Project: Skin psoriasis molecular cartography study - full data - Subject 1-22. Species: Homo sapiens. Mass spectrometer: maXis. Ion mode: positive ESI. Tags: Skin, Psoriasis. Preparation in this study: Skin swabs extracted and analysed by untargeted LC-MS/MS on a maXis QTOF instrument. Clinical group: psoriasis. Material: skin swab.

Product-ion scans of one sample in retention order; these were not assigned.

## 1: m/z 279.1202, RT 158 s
111.049(0.24)  120.082(0.26)  149.018(0.25)  164.088(0.35)
188.129(0.16)  188.857(0.11)  188.999(0.19)  203.066(0.17)
207.138(0.22)  223.084(0.15)  243.124(0.17)  244.122(0.24)
261.134(0.23)  279.121(1.00)

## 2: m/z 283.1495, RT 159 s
102.089(0.05)  113.129(0.05)  115.956(0.05)  141.061(0.06)
189.090(0.06)  211.099(0.06)  216.993(0.07)  218.067(0.07)
232.032(0.05)  249.106(0.05)  265.104(0.06)  265.145(0.15)
265.254(0.06)  283.153(1.00)

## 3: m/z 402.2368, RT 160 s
85.041(0.20)  89.059(0.18)  103.039(0.60)  144.107(0.21)
155.076(0.20)  175.070(0.20)  175.093(0.35)  192.078(0.19)
250.762(0.17)  297.155(0.20)  304.231(0.18)  351.183(0.25)
385.204(1.00)  386.213(0.30)

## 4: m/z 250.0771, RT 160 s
98.977(0.50)  107.050(0.80)  116.044(0.47)  158.996(1.00)
160.077(0.58)  163.001(0.74)  187.077(0.76)  199.077(0.65)
213.113(0.63)  231.095(0.72)  231.132(0.55)  233.081(0.53)
233.113(0.80)  250.080(0.70)

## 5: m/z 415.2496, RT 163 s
133.083(1.00)  171.140(0.32)  176.104(0.34)  177.109(0.36)
219.016(0.27)  249.113(0.33)  289.138(0.24)  293.026(0.39)
356.162(0.29)  359.199(0.28)  371.226(0.29)  397.252(0.29)
399.233(0.25)  413.256(0.32)

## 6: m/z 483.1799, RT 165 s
137.062(0.07)  167.071(0.05)  169.047(0.04)  182.062(0.05)
187.079(0.04)  212.109(0.03)  251.085(0.05)  265.081(0.05)
297.109(0.04)  315.120(0.13)  316.131(0.13)  317.140(0.04)
481.262(1.00)  483.182(0.68)

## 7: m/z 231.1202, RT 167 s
148.085(0.23)  173.098(0.14)  202.094(0.30)  213.112(0.70)
214.123(0.19)  214.249(0.05)  231.123(1.00)

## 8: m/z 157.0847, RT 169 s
83.082(0.48)  111.083(1.00)  157.088(0.55)

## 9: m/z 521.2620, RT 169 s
106.049(0.08)  132.104(0.07)  181.050(0.08)  187.090(0.06)
249.109(0.09)  301.102(0.06)  332.066(0.07)  341.136(0.07)
368.973(0.06)  434.938(0.06)  503.302(0.16)  504.291(0.09)
519.188(0.10)  521.256(1.00)

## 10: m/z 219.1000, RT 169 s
137.094(0.26)  157.070(0.30)  159.079(0.20)  169.056(0.14)
169.076(0.25)  174.064(0.36)  175.073(0.30)  185.114(0.30)
189.088(0.26)  190.962(0.20)  201.105(0.24)  219.097(1.00)

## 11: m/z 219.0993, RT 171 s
172.087(0.09)  174.074(0.09)  183.137(0.13)  185.072(0.12)
186.062(0.16)  189.095(0.24)  191.106(0.07)  194.940(0.08)
201.086(0.16)  201.114(0.03)  219.101(1.00)

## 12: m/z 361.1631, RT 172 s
124.045(0.26)  151.032(0.21)  161.059(0.58)  163.071(0.24)
165.093(0.22)  189.093(0.32)  193.086(0.29)  207.100(1.00)
228.111(0.34)  258.107(0.22)  287.120(0.65)  313.146(0.44)
331.152(0.83)  332.152(0.39)
